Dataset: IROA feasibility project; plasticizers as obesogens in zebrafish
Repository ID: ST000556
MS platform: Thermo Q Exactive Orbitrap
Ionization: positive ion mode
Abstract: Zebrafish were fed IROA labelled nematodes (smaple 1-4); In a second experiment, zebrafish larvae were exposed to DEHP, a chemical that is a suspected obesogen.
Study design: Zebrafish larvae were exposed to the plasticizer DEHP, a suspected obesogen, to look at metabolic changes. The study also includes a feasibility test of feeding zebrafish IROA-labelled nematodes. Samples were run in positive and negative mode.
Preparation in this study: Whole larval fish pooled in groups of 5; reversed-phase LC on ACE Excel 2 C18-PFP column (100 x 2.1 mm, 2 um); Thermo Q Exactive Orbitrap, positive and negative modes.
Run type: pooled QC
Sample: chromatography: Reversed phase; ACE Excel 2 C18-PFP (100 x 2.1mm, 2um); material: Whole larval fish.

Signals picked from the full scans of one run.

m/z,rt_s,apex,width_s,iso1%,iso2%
111.020,586,7.0e5,260,-,-
82.537,586,4.2e5,60,-,-
92.522,586,3.2e5,63,-,-
89.507,586,1.8e5,1,-,-
245.137,586,1.6e5,2,14,-
414.298,586,1.3e5,2,28,-
233.078,586,4.5e5,2,12,-
102.532,586,2.1e5,63,-,-
249.109,586,3.2e5,3,-,-
135.080,586,1.9e5,3,10,-
272.185,586,1.4e5,2,17,-
227.128,587,4.5e5,3,12,-
211.097,587,2.3e5,2,12,-
244.154,587,2.3e5,2,16,-
149.060,587,2.3e5,2,11,-
264.180,587,1.1e6,2,14,2
125.096,587,4.6e5,2,8,-
278.196,587,2.5e5,2,15,-
537.263,587,1.8e5,2,29,-
531.246,587,1.5e5,2,27,-
266.127,587,9.9e5,2,21,-
189.112,587,9.6e5,2,11,-
292.212,587,5.9e5,2,15,-
111.541,587,3.2e5,3,-,-
326.127,587,2.6e5,2,13,-
155.579,587,2.2e5,2,26,-
285.109,587,1.7e5,2,13,-
291.118,587,1.5e5,2,18,-
152.059,587,1.5e5,2,-,-
161.065,588,2.1e5,2,11,-
79.018,588,6.3e5,18,-,-
88.023,588,3.4e5,13,-,-
254.060,588,1.1e6,2,11,4
152.107,588,6.9e5,2,9,-
276.042,588,3.3e5,2,9,-
181.122,588,2.3e5,3,15,-
255.210,588,2.2e5,2,18,-
156.559,590,6.6e5,2,15,-
151.112,590,5.1e5,2,12,-
133.101,590,4.4e5,2,10,-
179.106,590,2.4e5,2,12,-
169.086,590,1.6e5,8,-,-
260.185,590,1.0e6,2,15,-
246.169,590,4.1e5,2,-,-
147.554,590,2.6e5,2,-,-
464.190,590,1.3e5,2,25,-
156.042,591,1.8e5,11,-,-
205.122,591,6.0e5,2,14,-
172.070,591,3.4e5,2,-,-
160.562,591,3.0e5,2,-,-
151.557,591,1.5e5,2,22,-
193.122,591,1.8e5,3,12,-
261.109,592,1.7e5,3,16,-
245.114,592,1.4e5,2,-,-
150.559,592,1.2e6,2,14,-
121.101,592,6.8e5,2,10,-
225.109,592,4.8e5,2,12,-
148.539,592,3.5e5,2,-,-
167.106,592,3.0e5,2,11,-
256.154,592,1.8e5,3,15,-
149.096,592,1.8e5,2,13,-
443.194,592,1.5e5,2,22,-
154.079,592,1.4e5,2,35,-
286.201,592,1.4e6,2,17,2
140.068,592,1.1e6,10,5,-
249.109,592,1.1e6,2,12,-
227.128,592,9.5e5,4,13,-
130.065,592,6.5e5,2,10,-
222.101,592,6.3e5,2,21,-
157.123,592,4.4e5,2,10,-
141.554,592,3.8e5,2,-,-
182.581,592,3.4e5,2,19,-
282.101,592,3.1e5,2,15,-
272.185,592,1.5e5,2,-,-
159.565,592,1.8e5,2,-,-
273.169,593,7.8e5,2,15,-
318.227,593,2.3e5,2,17,-
295.151,593,1.2e6,2,15,-
153.127,594,2.3e5,2,14,-
171.138,594,3.1e5,2,12,-
216.159,594,2.1e5,3,14,-
363.217,595,1.2e6,2,23,3
244.154,595,4.1e5,4,13,-
209.117,595,2.6e5,5,13,-
232.155,595,2.0e5,2,15,-
174.068,595,1.7e5,3,24,-
168.067,595,1.4e5,3,18,-
189.112,595,4.4e5,2,9,-
171.102,595,2.1e5,3,11,-
155.059,595,1.4e5,2,19,-
113.096,595,3.4e5,2,7,-
173.117,595,2.9e5,2,11,-
89.507,595,1.9e5,11,-,-
95.086,595,1.7e5,2,-,-
147.062,595,1.6e5,3,-,-
277.141,596,2.6e5,3,15,-
237.147,596,2.2e5,3,15,-
70.012,596,7.5e5,11,-,-
293.135,596,1.4e5,3,13,-
151.075,597,4.4e5,3,10,-
